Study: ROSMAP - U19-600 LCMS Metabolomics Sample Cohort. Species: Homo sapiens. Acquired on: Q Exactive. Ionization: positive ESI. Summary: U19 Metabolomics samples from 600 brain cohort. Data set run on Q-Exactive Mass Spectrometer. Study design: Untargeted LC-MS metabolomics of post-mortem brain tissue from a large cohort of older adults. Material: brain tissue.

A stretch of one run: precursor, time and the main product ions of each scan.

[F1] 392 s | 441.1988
90.977 (40), 158.964 (12), 169.059 (4), 172.926 (4), 230.013 (5), 253.063 (5), 322.178 (5), 373.211 (100), 374.214 (28)

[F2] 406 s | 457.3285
90.977 (6), 104.036 (6), 122.082 (6), 140.955 (6), 184.889 (11), 193.136 (6), 275.732 (6), 310.787 (5), 344.684 (6), 457.328 (100)

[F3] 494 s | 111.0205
88.005 (100), 89.002 (46), 97.010 (52), 98.008 (23)

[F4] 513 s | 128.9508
77.999 (11), 86.007 (6), 87.005 (100), 96.010 (10), 111.969 (6), 113.964 (73)

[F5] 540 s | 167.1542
84.960 (100), 102.971 (20), 120.981 (4), 128.019 (6), 143.997 (5), 146.030 (5), 167.154 (29)
